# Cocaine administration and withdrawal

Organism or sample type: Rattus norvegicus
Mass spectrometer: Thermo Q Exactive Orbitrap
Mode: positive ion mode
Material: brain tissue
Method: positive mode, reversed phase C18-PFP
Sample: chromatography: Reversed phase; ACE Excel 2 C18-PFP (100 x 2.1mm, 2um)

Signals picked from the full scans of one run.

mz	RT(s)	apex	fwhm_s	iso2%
331.2	247	3.9e4	5	-
302.2	247	3.9e4	3	-
134.2	247	2.9e4	3	-
287.1	247	2.8e4	4	-
983.1	248	1.2e5	3	19
861.4	248	7.3e4	3	-
420.0	248	4.3e4	3	-
326.1	248	3.8e4	5	-
387.5	248	2.9e4	2	-
303.2	248	2.8e4	4	-
194.3	248	6.6e4	3	-
999.6	248	4.8e4	3	-
872.6	248	4.7e4	3	-
892.3	248	3.3e4	2	-
870.5	249	1.1e5	4	-
862.1	249	7.3e4	2	-
644.0	249	7.0e4	2	-
429.3	249	3.4e4	3	-
430.4	249	3.1e4	3	-
634.9	249	3.1e4	2	-
418.2	249	3.0e4	4	-
423.8	249	2.8e4	2	-
983.0	249	3.1e4	4	-
888.1	249	2.9e4	3	-
889.1	249	2.7e4	2	-
208.0	249	4.2e4	5	-
308.3	249	3.8e4	2	-
905.4	250	6.4e4	3	-
665.5	250	1.1e5	2	-
95.7	250	9.1e4	11	-
905.9	250	5.6e4	4	-
444.1	250	5.3e4	2	-
451.3	250	4.5e4	3	-
897.5	250	3.1e4	3	-
656.8	250	3.1e4	3	-
439.1	250	2.7e4	2	-
432.9	250	2.6e4	3	-
445.3	251	5.0e4	3	-
346.2	251	5.0e4	3	-
347.3	251	3.8e4	3	-
617.5	251	3.6e4	2	-
897.0	251	3.6e4	3	-
438.3	251	3.3e4	2	-
840.2	251	3.2e4	3	-
658.6	251	2.6e4	3	-
426.3	251	1.1e5	3	-
315.1	252	4.5e4	3	-
849.1	252	3.0e4	4	-
299.3	252	2.7e4	4	-
298.2	252	2.6e4	3	-
687.6	252	1.2e5	2	14
458.7	252	7.2e4	2	-
466.0	252	7.1e4	1	-
447.4	252	4.6e4	2	-
453.1	252	4.5e4	2	-
214.0	252	4.0e4	2	-
459.5	252	3.9e4	2	-
582.6	252	2.6e4	2	-
918.3	253	2.7e4	3	-
224.2	253	6.1e4	3	-
474.5	253	5.1e4	2	-
473.4	254	7.4e4	2	-
462.2	254	6.1e4	3	-
709.4	254	6.1e4	2	-
700.9	254	3.2e4	3	-
467.7	254	4.4e4	3	-
286.2	254	7.3e4	3	-
287.2	254	4.1e4	4	-
285.2	254	3.2e4	6	-
476.7	255	5.2e4	1	-
495.4	255	4.5e4	2	-
96.1	255	1.2e5	7	-
364.3	255	5.3e4	2	20
489.1	255	5.1e4	3	-
488.1	255	4.9e4	2	-
294.3	255	4.9e4	2	-
482.4	255	4.5e4	3	-
731.4	255	3.0e4	2	-
359.3	255	2.6e4	5	-
493.5	256	7.0e4	3	-
497.2	256	6.9e4	2	-
753.6	256	4.3e4	2	-
905.6	256	3.4e4	4	-
502.8	257	8.3e4	2	-
868.5	257	6.2e4	2	-
510.2	257	6.1e4	2	-
906.5	257	4.3e4	3	-
503.7	257	4.8e4	2	-
390.2	257	3.1e4	4	-
116.2	257	1.2e5	153	-
525.0	257	4.6e4	4	-
208.4	257	4.0e4	5	-
524.7	258	9.1e4	2	-
518.4	258	7.4e4	2	-
517.4	258	7.0e4	2	-
511.7	258	5.0e4	3	-
506.1	258	4.5e4	3	-
775.5	258	3.9e4	3	-
368.3	258	3.4e4	11	-
512.5	258	3.1e4	5	-
977.7	258	3.4e4	4	-
272.1	258	2.7e4	5	-
329.3	259	3.6e4	4	-
117.2	259	3.6e4	16	-
972.3	259	3.3e4	3	-
951.6	259	3.0e4	2	-
400.3	259	2.7e4	12	-
907.4	259	2.7e4	5	-
532.3	259	9.8e4	2	-
526.4	259	8.0e4	2	-
533.1	259	7.1e4	2	-
539.3	259	6.8e4	3	-
307.3	259	5.7e4	3	-
520.9	259	5.5e4	2	-
537.3	259	4.1e4	3	-
961.6	259	3.6e4	2	-
966.6	259	3.0e4	2	-
178.0	259	1.1e5	2	-
307.1	259	8.8e4	3	-
546.8	260	6.7e4	2	-
554.2	260	5.9e4	2	-
541.1	260	5.8e4	2	-
547.6	260	5.1e4	3	-
535.4	260	5.0e4	2	-
160.4	260	4.8e4	5	-
962.3	260	2.8e4	3	-
328.2	260	2.6e4	5	-
890.9	260	2.6e4	3	-
394.3	261	1.2e5	2	12
561.4	261	9.1e4	2	-
562.4	261	7.2e4	2	-
568.8	261	4.9e4	2	-
556.2	261	4.7e4	2	-
841.6	261	3.3e4	3	-
550.0	261	3.1e4	2	-
555.6	262	4.3e4	2	-
380.3	262	3.6e4	2	-
583.3	262	4.1e4	3	-
576.1	263	9.4e4	2	-
441.0	263	4.6e4	3	-
564.6	263	3.8e4	2	-
570.1	263	3.7e4	4	-
95.2	263	3.4e4	5	-
416.3	263	3.4e4	3	-
255.1	263	2.6e4	13	-
590.7	264	6.2e4	2	-
231.1	264	5.1e4	2	-
214.1	264	3.3e4	10	-
570.6	264	3.3e4	2	-
242.0	264	1.1e5	2	-
452.0	264	1.1e5	2	-
585.1	264	6.7e4	2	-
591.7	264	5.1e4	2	-
598.3	264	3.4e4	2	-
443.4	264	3.1e4	4	-
436.4	264	3.0e4	4	-
579.7	264	2.6e4	3	-
155.1	264	5.0e4	98	-
612.9	264	3.8e4	3	-
330.0	265	7.4e4	3	-
599.8	265	5.7e4	3	-
605.4	265	5.1e4	3	-
606.4	265	4.2e4	3	-
450.0	265	3.5e4	3	-
347.2	265	2.7e4	3	-
964.5	265	2.7e4	4	-
459.5	265	2.7e4	4	-
320.2	265	2.8e4	5	-
393.3	265	2.7e4	3	-
474.0	266	1.2e5	2	-
470.2	266	4.0e4	3	-
627.7	266	3.6e4	2	-
614.5	266	3.4e4	3	-
465.3	266	3.3e4	3	-
115.2	266	3.3e4	94	-
469.5	266	2.9e4	4	-
475.4	266	2.9e4	5	-
460.9	266	2.6e4	3	-
486.3	267	1.2e5	5	-
634.6	267	3.1e4	3	-
480.7	267	6.9e4	2	-
635.1	267	5.6e4	3	-
629.0	267	4.7e4	2	-
476.4	267	4.1e4	3	-
230.1	267	3.8e4	3	-
623.5	267	2.9e4	2	-
487.4	267	6.4e4	3	-
649.5	267	4.6e4	2	-
492.3	267	3.9e4	4	-
491.5	267	3.2e4	3	-
994.2	267	3.2e4	3	-
644.3	267	2.7e4	2	-
312.3	267	2.7e4	6	-
993.2	267	2.7e4	3	-
655.3	268	9.0e4	3	-
928.3	268	2.7e4	3	-
502.9	268	5.2e4	2	-
988.3	268	3.0e4	3	-
669.9	269	8.7e4	2	-
498.4	269	5.6e4	3	28
